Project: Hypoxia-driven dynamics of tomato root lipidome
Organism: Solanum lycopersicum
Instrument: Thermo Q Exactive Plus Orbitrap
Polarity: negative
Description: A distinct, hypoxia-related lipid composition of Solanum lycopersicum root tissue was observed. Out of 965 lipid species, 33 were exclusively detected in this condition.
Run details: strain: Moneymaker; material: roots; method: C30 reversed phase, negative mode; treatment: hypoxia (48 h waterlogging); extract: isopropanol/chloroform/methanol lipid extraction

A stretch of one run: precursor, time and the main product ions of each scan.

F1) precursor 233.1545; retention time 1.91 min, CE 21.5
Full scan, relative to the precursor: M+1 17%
m/z | INTENSITY
:-: | :-:
233.1544 | 1000
129.0179 | 8

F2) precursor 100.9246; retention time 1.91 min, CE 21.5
m/z | INTENSITY
:-: | :-:
100.9247 | 1000
83.9292 | 25

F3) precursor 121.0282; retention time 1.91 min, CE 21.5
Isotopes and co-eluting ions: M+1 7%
m/z | INTENSITY
:-: | :-:
121.0282 | 1000
69.4007 | 244
94.0285 | 19
57.8525 | 14
82.2174 | 13

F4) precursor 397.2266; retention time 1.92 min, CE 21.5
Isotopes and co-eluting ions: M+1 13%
m/z | INTENSITY
:-: | :-:
397.2266 | 1000
231.7741 | 8
309.6774 | 8
196.0788 | 8
333.2024 | 7
75.0068 | 7
63.9357 | 6

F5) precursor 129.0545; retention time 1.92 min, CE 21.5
m/z | INTENSITY
:-: | :-:
99.9243 | 1000
70.0789 | 698
70.0832 | 511
85.0278 | 393
129.0545 | 331
84.9835 | 233
108.0238 | 158
115.9199 | 147

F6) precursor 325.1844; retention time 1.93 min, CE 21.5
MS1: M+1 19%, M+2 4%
m/z | INTENSITY
:-: | :-:
325.1844 | 1000
183.0134 | 5

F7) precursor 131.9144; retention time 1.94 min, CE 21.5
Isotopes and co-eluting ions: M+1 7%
m/z | INTENSITY
:-: | :-:
115.9194 | 1000
99.9243 | 67
100.9321 | 62
69.9699 | 46

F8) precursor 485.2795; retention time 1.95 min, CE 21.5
m/z | INTENSITY
:-: | :-:
485.2792 | 1000
53.9210 | 60
53.9187 | 19
293.7958 | 17

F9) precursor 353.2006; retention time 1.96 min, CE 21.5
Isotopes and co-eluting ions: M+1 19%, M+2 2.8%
m/z | INTENSITY
:-: | :-:
353.2006 | 1000
70.3265 | 22

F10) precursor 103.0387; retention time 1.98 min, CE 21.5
m/z | INTENSITY
:-: | :-:
100.9245 | 1000
103.0387 | 472
57.0331 | 368
99.9243 | 177
80.9057 | 75

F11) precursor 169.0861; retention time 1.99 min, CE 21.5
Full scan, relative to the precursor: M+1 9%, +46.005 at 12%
m/z | INTENSITY
:-: | :-:
125.0959 | 1000
169.0862 | 282
134.8935 | 57
125.0598 | 56
97.0647 | 28
144.0510 | 25
71.0488 | 22
56.0070 | 21

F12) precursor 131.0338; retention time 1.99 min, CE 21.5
m/z | INTENSITY
:-: | :-:
113.9249 | 1000
99.9243 | 336
87.0438 | 199
131.0338 | 97
98.9376 | 78
85.0645 | 67
111.0992 | 34
62.9699 | 28
91.1087 | 26

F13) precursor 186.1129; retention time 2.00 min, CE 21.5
m/z | INTENSITY
:-: | :-:
186.1127 | 1000
125.0959 | 667
158.8922 | 91
127.8878 | 44
142.0951 | 43
141.9031 | 41
139.8877 | 37
87.0703 | 29
116.0819 | 29
97.0469 | 24

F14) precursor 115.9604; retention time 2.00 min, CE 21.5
m/z | INTENSITY
:-: | :-:
99.9244 | 1000
69.7412 | 199

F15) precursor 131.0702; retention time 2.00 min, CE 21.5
m/z | INTENSITY
:-: | :-:
113.9249 | 1000
99.9244 | 458
131.0692 | 153
87.0436 | 134
85.0644 | 100
98.9376 | 58
87.0051 | 26
90.9338 | 26
80.0953 | 23

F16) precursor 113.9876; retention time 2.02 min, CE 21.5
m/z | INTENSITY
:-: | :-:
68.9943 | 1000
69.9976 | 898
97.9299 | 706
113.9878 | 167
109.0595 | 38
63.9086 | 33

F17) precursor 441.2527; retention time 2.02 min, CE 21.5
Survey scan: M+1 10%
m/z | INTENSITY
:-: | :-:
441.2530 | 1000
293.1792 | 87
112.9843 | 19
378.0382 | 18
420.7611 | 17
258.2383 | 16
416.7660 | 16
131.1119 | 16
311.6913 | 15

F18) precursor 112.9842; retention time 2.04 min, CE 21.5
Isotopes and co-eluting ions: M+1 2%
m/z | INTENSITY
:-: | :-:
68.9943 | 1000
112.9842 | 94

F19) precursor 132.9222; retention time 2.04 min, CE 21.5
m/z | INTENSITY
:-: | :-:
115.9194 | 1000
132.9223 | 212
100.9323 | 88
116.9197 | 43

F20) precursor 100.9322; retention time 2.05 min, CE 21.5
m/z | INTENSITY
:-: | :-:
100.9322 | 1000
99.9243 | 248
100.9246 | 244
100.9666 | 5

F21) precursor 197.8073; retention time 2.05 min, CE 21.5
m/z | INTENSITY
:-: | :-:
197.8074 | 1000
162.8379 | 235
160.8412 | 100
153.0910 | 47
156.1476 | 31

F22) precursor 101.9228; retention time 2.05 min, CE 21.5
m/z | INTENSITY
:-: | :-:
99.9244 | 1000
101.9227 | 375

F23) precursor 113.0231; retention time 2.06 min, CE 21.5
m/z | INTENSITY
:-: | :-:
68.9942 | 1000

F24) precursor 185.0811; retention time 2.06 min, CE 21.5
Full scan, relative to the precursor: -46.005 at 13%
m/z | INTENSITY
:-: | :-:
141.0909 | 1000
185.0812 | 959
156.8938 | 317
140.8990 | 268
125.0959 | 266
138.8897 | 152
99.9243 | 136
140.8658 | 77
103.0385 | 74
123.0801 | 71

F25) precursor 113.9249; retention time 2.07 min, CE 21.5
m/z | INTENSITY
:-: | :-:
113.9249 | 1000
68.9942 | 165
97.9299 | 130
69.9976 | 128

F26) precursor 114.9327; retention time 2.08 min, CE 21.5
m/z | INTENSITY
:-: | :-:
114.9327 | 1000
99.9243 | 841
97.9299 | 91
68.9943 | 63

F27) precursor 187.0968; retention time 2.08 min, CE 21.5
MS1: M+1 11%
m/z | INTENSITY
:-: | :-:
187.0968 | 1000
125.0959 | 427
113.9250 | 56
159.8926 | 53
143.8978 | 41
158.8917 | 32
169.0865 | 32
99.9244 | 30
142.9278 | 27
98.9378 | 26

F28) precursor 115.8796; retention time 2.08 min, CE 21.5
m/z | INTENSITY
:-: | :-:
99.9243 | 1000
71.0964 | 120
115.8788 | 49

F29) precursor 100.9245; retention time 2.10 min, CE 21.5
m/z | INTENSITY
:-: | :-:
100.9322 | 1000
99.9244 | 321
100.9246 | 303
100.9658 | 7
100.9021 | 7

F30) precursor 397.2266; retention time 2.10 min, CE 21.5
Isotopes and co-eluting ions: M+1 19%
m/z | INTENSITY
:-: | :-:
397.2267 | 1000
224.8320 | 5
160.8241 | 5

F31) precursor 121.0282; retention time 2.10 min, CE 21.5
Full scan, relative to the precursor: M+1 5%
m/z | INTENSITY
:-: | :-:
121.0282 | 1000
100.9244 | 17
52.9953 | 15

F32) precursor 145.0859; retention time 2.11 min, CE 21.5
m/z | INTENSITY
:-: | :-:
115.9193 | 1000
100.9322 | 832
116.9195 | 127
101.9324 | 94
99.9243 | 84
116.9273 | 30
101.0592 | 21

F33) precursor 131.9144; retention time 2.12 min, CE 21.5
m/z | INTENSITY
:-: | :-:
115.9194 | 1000
99.9242 | 81
100.9322 | 53

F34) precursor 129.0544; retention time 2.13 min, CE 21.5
m/z | INTENSITY
:-: | :-:
99.9246 | 1000
85.0279 | 607
129.0549 | 406
57.0329 | 211
84.9836 | 204
52.9870 | 168

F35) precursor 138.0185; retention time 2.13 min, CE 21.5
m/z | INTENSITY
:-: | :-:
138.0184 | 1000
108.0204 | 95
55.9670 | 53
86.9565 | 40

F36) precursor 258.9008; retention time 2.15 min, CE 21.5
m/z | INTENSITY
:-: | :-:
200.8582 | 1000
99.9242 | 51
69.8960 | 21

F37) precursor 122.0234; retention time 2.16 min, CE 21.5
m/z | INTENSITY
:-: | :-:
122.0232 | 1000
94.0282 | 290
95.8888 | 78

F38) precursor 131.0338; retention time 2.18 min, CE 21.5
m/z | INTENSITY
:-: | :-:
113.9249 | 1000
99.9243 | 633
87.0436 | 232
131.0334 | 95
85.0644 | 94
98.9376 | 44
113.0222 | 31

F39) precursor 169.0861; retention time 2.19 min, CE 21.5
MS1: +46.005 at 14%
m/z | INTENSITY
:-: | :-:
125.0958 | 1000
169.0862 | 281
134.8933 | 219
125.0598 | 55
71.0487 | 48
97.0644 | 42
136.9998 | 29
56.9041 | 26

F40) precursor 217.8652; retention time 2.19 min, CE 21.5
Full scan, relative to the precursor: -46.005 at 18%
m/z | INTENSITY
:-: | :-:
127.8688 | 1000
159.8591 | 488
200.8509 | 334

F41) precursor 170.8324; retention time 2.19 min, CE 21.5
m/z | INTENSITY
:-: | :-:
127.0753 | 1000
170.8323 | 935
127.1116 | 211
126.8797 | 140
97.9298 | 99
136.8899 | 88
134.8932 | 82

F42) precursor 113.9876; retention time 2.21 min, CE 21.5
m/z | INTENSITY
:-: | :-:
68.9942 | 1000
69.9976 | 932
97.9299 | 826
113.9876 | 200
101.9379 | 47

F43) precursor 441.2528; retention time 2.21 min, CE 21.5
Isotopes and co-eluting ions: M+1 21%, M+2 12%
m/z | INTENSITY
:-: | :-:
441.2528 | 1000
293.1800 | 100
112.9846 | 19
354.8676 | 12
235.0780 | 10
246.0880 | 10
338.2359 | 9
113.1083 | 9

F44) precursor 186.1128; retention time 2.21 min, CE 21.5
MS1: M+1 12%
m/z | INTENSITY
:-: | :-:
186.1127 | 1000
125.0957 | 607
70.8849 | 169
99.9242 | 53
142.8970 | 47
158.8920 | 46
70.8886 | 41
115.9197 | 35
139.8882 | 34
142.1408 | 31

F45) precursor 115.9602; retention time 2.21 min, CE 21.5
m/z | INTENSITY
:-: | :-:
99.9244 | 1000
70.2675 | 171
115.9587 | 50

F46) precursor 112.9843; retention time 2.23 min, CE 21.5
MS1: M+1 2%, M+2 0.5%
m/z | INTENSITY
:-: | :-:
68.9942 | 1000
112.9842 | 93

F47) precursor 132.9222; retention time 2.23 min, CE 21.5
m/z | INTENSITY
:-: | :-:
115.9194 | 1000
132.9222 | 208
100.9321 | 85
116.9194 | 43

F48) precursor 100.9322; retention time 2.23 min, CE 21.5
m/z | INTENSITY
:-: | :-:
100.9322 | 1000
70.3830 | 17

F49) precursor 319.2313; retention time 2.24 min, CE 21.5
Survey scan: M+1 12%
m/z | INTENSITY
:-: | :-:
319.2315 | 1000
225.7985 | 21
243.8146 | 18
160.8408 | 16
275.7880 | 16
91.9864 | 15

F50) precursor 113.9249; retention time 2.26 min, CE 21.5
m/z | INTENSITY
:-: | :-:
113.9249 | 1000
68.9942 | 139
69.9976 | 116
97.9299 | 98
81.0586 | 7
53.0070 | 5

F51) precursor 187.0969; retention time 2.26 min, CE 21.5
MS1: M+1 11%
m/z | INTENSITY
:-: | :-:
187.0969 | 1000
125.0959 | 488
113.9248 | 63
159.8927 | 56
158.8919 | 42
142.8971 | 37
143.8973 | 36
99.9243 | 32
98.9377 | 26
169.0862 | 25

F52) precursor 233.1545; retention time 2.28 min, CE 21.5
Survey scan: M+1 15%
m/z | INTENSITY
:-: | :-:
233.1544 | 1000
99.0074 | 17
129.0178 | 16
188.9408 | 12
83.0488 | 10
159.0663 | 7
111.0076 | 7
57.0329 | 6
87.9859 | 5
116.9194 | 5

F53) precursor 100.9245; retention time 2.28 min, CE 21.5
m/z | INTENSITY
:-: | :-:
100.9322 | 1000
100.9246 | 300
99.9243 | 296
101.0228 | 5

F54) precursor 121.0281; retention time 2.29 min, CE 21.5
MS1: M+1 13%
m/z | INTENSITY
:-: | :-:
121.0282 | 1000
94.0286 | 25
100.9245 | 22
71.0615 | 19
68.9246 | 15

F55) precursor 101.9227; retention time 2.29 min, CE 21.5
m/z | INTENSITY
:-: | :-:
99.9244 | 1000
101.9227 | 362
69.0394 | 127
69.0437 | 100

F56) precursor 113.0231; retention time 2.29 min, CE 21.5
m/z | INTENSITY
:-: | :-:
68.9942 | 1000

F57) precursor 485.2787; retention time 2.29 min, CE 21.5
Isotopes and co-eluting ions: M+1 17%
m/z | INTENSITY
:-: | :-:
485.2793 | 1000
53.9210 | 52
374.3965 | 16
53.9188 | 16
297.9478 | 15
223.0263 | 15
105.8855 | 15
100.8769 | 14
195.0592 | 14
50.9883 | 13

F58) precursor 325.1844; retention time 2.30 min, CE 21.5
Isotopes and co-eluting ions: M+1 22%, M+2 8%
m/z | INTENSITY
:-: | :-:
325.1845 | 1000
183.0122 | 6

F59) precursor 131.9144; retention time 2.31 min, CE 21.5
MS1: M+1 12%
m/z | INTENSITY
:-: | :-:
115.9194 | 1000
99.9243 | 79
100.9320 | 60

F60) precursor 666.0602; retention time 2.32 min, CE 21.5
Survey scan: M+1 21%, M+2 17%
m/z | INTENSITY
:-: | :-:
666.0599 | 1000
74.0085 | 56
371.9918 | 22
94.9981 | 21
461.9415 | 21
457.7596 | 20
340.0013 | 20
143.1436 | 20

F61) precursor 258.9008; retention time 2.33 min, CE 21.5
m/z | INTENSITY
:-: | :-:
200.8582 | 1000
99.9244 | 46

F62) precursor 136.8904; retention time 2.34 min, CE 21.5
m/z | INTENSITY
:-: | :-:
136.8906 | 1000
93.0330 | 56

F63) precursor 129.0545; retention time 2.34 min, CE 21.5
m/z | INTENSITY
:-: | :-:
99.9244 | 1000
129.0544 | 278
85.0281 | 266
84.9834 | 249

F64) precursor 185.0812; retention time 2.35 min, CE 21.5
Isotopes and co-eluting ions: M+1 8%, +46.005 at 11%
m/z | INTENSITY
:-: | :-:
141.0910 | 1000
185.0812 | 876
156.8938 | 489
125.0955 | 191
140.8988 | 168
138.8885 | 101
116.9272 | 96
51.0306 | 78
124.0621 | 78

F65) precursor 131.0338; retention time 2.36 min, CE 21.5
m/z | INTENSITY
:-: | :-:
113.9249 | 1000
87.0437 | 597
99.9244 | 341
131.0336 | 205
85.0643 | 120
113.0232 | 82
77.9300 | 36

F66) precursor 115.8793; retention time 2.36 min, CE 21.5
m/z | INTENSITY
:-: | :-:
99.9243 | 1000
70.1161 | 188

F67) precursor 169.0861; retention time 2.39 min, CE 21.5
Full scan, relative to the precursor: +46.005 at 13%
m/z | INTENSITY
:-: | :-:
125.0959 | 1000
169.0861 | 425
125.0591 | 79
71.0487 | 61
97.0644 | 46
83.0488 | 44
85.9429 | 32
55.8938 | 28

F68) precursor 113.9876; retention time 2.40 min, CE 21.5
m/z | INTENSITY
:-: | :-:
68.9942 | 1000
97.9299 | 832
69.9976 | 702
113.9877 | 187

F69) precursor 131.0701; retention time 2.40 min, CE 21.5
m/z | INTENSITY
:-: | :-:
113.9249 | 1000
99.9243 | 429
87.0438 | 181
131.0704 | 148
85.0644 | 68
98.9377 | 55
123.9365 | 37
62.9609 | 32

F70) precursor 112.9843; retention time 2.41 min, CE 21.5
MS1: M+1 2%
m/z | INTENSITY
:-: | :-:
68.9943 | 1000
112.9843 | 107

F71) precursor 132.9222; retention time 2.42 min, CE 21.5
m/z | INTENSITY
:-: | :-:
115.9194 | 1000
132.9222 | 204
100.9321 | 86
116.9196 | 44

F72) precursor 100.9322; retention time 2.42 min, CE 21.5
m/z | INTENSITY
:-: | :-:
100.9322 | 1000
83.9293 | 6

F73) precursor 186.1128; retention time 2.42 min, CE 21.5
m/z | INTENSITY
:-: | :-:
186.1127 | 1000
125.0959 | 718
70.8874 | 71
70.8831 | 56
158.8920 | 46
142.8968 | 39
99.9241 | 32
141.9035 | 28
115.9195 | 27
97.9137 | 22

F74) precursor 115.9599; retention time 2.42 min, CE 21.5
m/z | INTENSITY
:-: | :-:
99.9244 | 1000
115.9599 | 58

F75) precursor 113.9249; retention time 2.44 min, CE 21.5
m/z | INTENSITY
:-: | :-:
113.9249 | 1000
69.0486 | 149
68.9943 | 123
69.9976 | 113
97.9298 | 108
69.0527 | 19

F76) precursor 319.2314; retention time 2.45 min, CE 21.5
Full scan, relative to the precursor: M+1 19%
m/z | INTENSITY
:-: | :-:
319.2314 | 1000
70.9066 | 20
79.9569 | 11
225.7976 | 10
70.9024 | 9
79.9525 | 8
160.8406 | 8
275.7863 | 7
307.8437 | 5

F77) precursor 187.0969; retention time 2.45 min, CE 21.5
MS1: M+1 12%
m/z | INTENSITY
:-: | :-:
187.0969 | 1000
125.0958 | 417
70.0364 | 74
159.8931 | 66
70.0320 | 58
113.9250 | 54
99.9241 | 33
143.8979 | 33
59.0122 | 28
126.0991 | 27

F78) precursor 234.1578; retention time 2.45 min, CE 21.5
m/z | INTENSITY
:-: | :-:
234.1580 | 1000
199.8509 | 36
168.9375 | 24
50.0247 | 23

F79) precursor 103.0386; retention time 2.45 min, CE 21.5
m/z | INTENSITY
:-: | :-:
100.9246 | 1000
57.0331 | 415
103.0386 | 397
99.9248 | 118

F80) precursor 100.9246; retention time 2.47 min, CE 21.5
m/z | INTENSITY
:-: | :-:
100.9322 | 1000
99.9243 | 331
100.9246 | 301
100.9619 | 6
100.8986 | 5

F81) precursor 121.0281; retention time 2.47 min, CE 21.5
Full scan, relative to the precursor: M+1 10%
m/z | INTENSITY
:-: | :-:
121.0282 | 1000
70.0744 | 174
94.0282 | 30

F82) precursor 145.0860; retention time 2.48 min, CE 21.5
m/z | INTENSITY
:-: | :-:
115.9194 | 1000
100.9322 | 826
116.9195 | 110
101.9323 | 96
99.9243 | 91
116.9272 | 51
71.0279 | 49
83.0486 | 26
101.0593 | 24

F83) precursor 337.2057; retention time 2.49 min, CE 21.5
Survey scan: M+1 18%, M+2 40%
m/z | INTENSITY
:-: | :-:
337.2055 | 1000
246.8235 | 17
75.0071 | 6

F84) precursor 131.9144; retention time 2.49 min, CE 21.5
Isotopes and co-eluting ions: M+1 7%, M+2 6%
m/z | INTENSITY
:-: | :-:
115.9194 | 1000
99.9243 | 84
100.9321 | 56

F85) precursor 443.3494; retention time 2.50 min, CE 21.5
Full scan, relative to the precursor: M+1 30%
m/z | INTENSITY
:-: | :-:
102.0547 | 1000
199.8507 | 264
71.0284 | 237
71.0327 | 135
339.3399 | 114
397.3414 | 100
325.7278 | 99
75.0073 | 93
299.7194 | 66
305.7151 | 65

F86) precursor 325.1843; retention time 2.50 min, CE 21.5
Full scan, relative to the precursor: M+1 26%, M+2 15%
m/z | INTENSITY
:-: | :-:
325.1844 | 1000
199.8504 | 43
174.9545 | 29
224.1796 | 29
175.8652 | 26
307.1873 | 26
131.8752 | 25
161.9001 | 25
264.7973 | 24
170.9476 | 23

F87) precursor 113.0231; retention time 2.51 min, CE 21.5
m/z | INTENSITY
:-: | :-:
68.9943 | 1000

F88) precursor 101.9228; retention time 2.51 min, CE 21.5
m/z | INTENSITY
:-: | :-:
99.9244 | 1000
101.9227 | 371

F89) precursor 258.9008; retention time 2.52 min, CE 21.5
m/z | INTENSITY
:-: | :-:
200.8582 | 1000
99.9243 | 50
69.8998 | 21

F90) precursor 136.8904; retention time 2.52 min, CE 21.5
m/z | INTENSITY
:-: | :-:
136.8905 | 1000
93.0331 | 59

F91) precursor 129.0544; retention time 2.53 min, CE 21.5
m/z | INTENSITY
:-: | :-:
99.9244 | 1000
84.9835 | 419
129.0547 | 386
85.0278 | 287
122.0878 | 258
91.0737 | 219
57.0329 | 209

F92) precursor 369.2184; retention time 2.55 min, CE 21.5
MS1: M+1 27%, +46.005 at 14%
m/z | INTENSITY
:-: | :-:
295.1820 | 1000
233.1655 | 506

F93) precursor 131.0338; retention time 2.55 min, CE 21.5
m/z | INTENSITY
:-: | :-:
113.9249 | 1000
87.0436 | 401
99.9244 | 379
70.8857 | 194
131.0339 | 128
85.0643 | 90
98.9379 | 81
70.8895 | 78
113.0231 | 78

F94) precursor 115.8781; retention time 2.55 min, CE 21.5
m/z | INTENSITY
:-: | :-:
99.9243 | 1000
70.7080 | 144
115.8790 | 63

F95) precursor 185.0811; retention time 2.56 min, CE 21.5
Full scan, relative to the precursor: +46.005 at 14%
m/z | INTENSITY
:-: | :-:
141.0909 | 1000
185.0814 | 687
156.8938 | 311
140.8987 | 215
125.0960 | 198
123.0802 | 153
138.8895 | 97
140.8671 | 95
99.9249 | 85
167.0699 | 73

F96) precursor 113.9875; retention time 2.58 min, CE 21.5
m/z | INTENSITY
:-: | :-:
68.9942 | 1000
69.9976 | 953
97.9299 | 892
70.9018 | 226
113.9878 | 134
52.9929 | 58
57.9846 | 44

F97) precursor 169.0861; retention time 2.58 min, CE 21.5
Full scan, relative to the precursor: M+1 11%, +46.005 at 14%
m/z | INTENSITY
:-: | :-:
125.0959 | 1000
169.0860 | 353
134.8936 | 82
71.0489 | 61
97.0643 | 57
125.0594 | 40
99.0066 | 31
83.0484 | 29

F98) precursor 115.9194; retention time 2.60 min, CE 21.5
m/z | INTENSITY
:-: | :-:
115.9194 | 1000
99.9243 | 112
70.4487 | 13

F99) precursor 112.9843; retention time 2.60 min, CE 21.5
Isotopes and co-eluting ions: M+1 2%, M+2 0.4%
m/z | INTENSITY
:-: | :-:
68.9943 | 1000
112.9842 | 95

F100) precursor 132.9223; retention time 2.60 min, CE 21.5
m/z | INTENSITY
:-: | :-:
115.9194 | 1000
132.9222 | 190
100.9322 | 95
116.9197 | 48

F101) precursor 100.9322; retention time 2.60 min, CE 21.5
m/z | INTENSITY
:-: | :-:
100.9322 | 1000
83.9294 | 8

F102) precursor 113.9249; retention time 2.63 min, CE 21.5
m/z | INTENSITY
:-: | :-:
113.9249 | 1000
68.9943 | 130
69.9976 | 119
97.9299 | 118
92.8671 | 7

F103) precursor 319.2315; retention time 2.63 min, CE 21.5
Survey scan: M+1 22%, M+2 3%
m/z | INTENSITY
:-: | :-:
319.2314 | 1000
70.9039 | 20
79.9571 | 10
275.7867 | 6
79.9523 | 6

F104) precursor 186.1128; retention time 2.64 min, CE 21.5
m/z | INTENSITY
:-: | :-:
186.1127 | 1000
125.0958 | 517
158.8920 | 89
99.9245 | 38
139.8885 | 32
141.9037 | 32
127.8884 | 30
142.8967 | 27

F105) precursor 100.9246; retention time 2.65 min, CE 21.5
m/z | INTENSITY
:-: | :-:
100.9322 | 1000
99.9244 | 306
100.9246 | 303
100.9660 | 7
100.9013 | 5

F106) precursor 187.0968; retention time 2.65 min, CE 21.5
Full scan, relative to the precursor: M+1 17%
m/z | INTENSITY
:-: | :-:
187.0969 | 1000
125.0959 | 431
159.8933 | 73
113.9247 | 59
158.8920 | 55
142.8969 | 44
116.9272 | 40
126.0995 | 34
59.0123 | 33
143.8977 | 32

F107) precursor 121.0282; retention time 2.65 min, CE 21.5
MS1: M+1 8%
m/z | INTENSITY
:-: | :-:
121.0282 | 1000
70.0736 | 194
94.0283 | 36
52.0561 | 17

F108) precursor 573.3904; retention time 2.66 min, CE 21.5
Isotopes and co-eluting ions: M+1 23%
m/z | INTENSITY
:-: | :-:
513.3691 | 1000
288.2926 | 893
513.2910 | 46
57.0421 | 44
288.2599 | 37
57.0396 | 25
431.2009 | 25
150.9349 | 23

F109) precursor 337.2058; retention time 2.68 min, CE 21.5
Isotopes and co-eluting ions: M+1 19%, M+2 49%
m/z | INTENSITY
:-: | :-:
337.2056 | 1000
69.2717 | 60
246.8239 | 14

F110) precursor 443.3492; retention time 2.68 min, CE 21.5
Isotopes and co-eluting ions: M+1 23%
m/z | INTENSITY
:-: | :-:
102.0546 | 1000
339.3382 | 101
199.8498 | 96
443.3495 | 67
399.3582 | 62
75.0072 | 58
240.0132 | 40
103.0026 | 40
199.9743 | 36
176.8274 | 32

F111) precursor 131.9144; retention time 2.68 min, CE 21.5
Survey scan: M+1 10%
m/z | INTENSITY
:-: | :-:
115.9194 | 1000
99.9243 | 87
100.9321 | 67

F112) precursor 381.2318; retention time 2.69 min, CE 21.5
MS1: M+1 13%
m/z | INTENSITY
:-: | :-:
381.2317 | 1000
146.1049 | 10
256.2329 | 10
88.9003 | 8
67.9751 | 8

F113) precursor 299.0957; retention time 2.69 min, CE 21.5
m/z | INTENSITY
:-: | :-:
299.0957 | 1000
116.9272 | 185
199.8503 | 38
99.9244 | 36
255.1078 | 22
163.0386 | 18
244.0245 | 18
50.9411 | 18

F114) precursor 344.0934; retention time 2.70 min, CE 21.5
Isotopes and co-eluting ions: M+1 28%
m/z | INTENSITY
:-: | :-:
299.0959 | 1000
149.9358 | 823
99.9245 | 788
193.9262 | 574
115.9195 | 401
144.9225 | 325
147.9202 | 174
148.9171 | 173
209.8672 | 161
100.9323 | 127

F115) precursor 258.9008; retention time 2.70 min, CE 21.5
m/z | INTENSITY
:-: | :-:
200.8582 | 1000
99.9243 | 46
69.8970 | 24

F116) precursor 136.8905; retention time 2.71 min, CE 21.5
m/z | INTENSITY
:-: | :-:
136.8905 | 1000
93.0330 | 73
71.0304 | 56
109.9263 | 12

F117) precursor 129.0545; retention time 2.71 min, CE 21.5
m/z | INTENSITY
:-: | :-:
99.9244 | 1000
129.0541 | 638
85.0280 | 375
84.9836 | 289
100.8862 | 180

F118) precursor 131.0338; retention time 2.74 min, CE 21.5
m/z | INTENSITY
:-: | :-:
113.9250 | 1000
99.9244 | 374
69.9670 | 259
87.0438 | 184
131.0340 | 94
69.9712 | 88
85.0643 | 67
98.9379 | 48
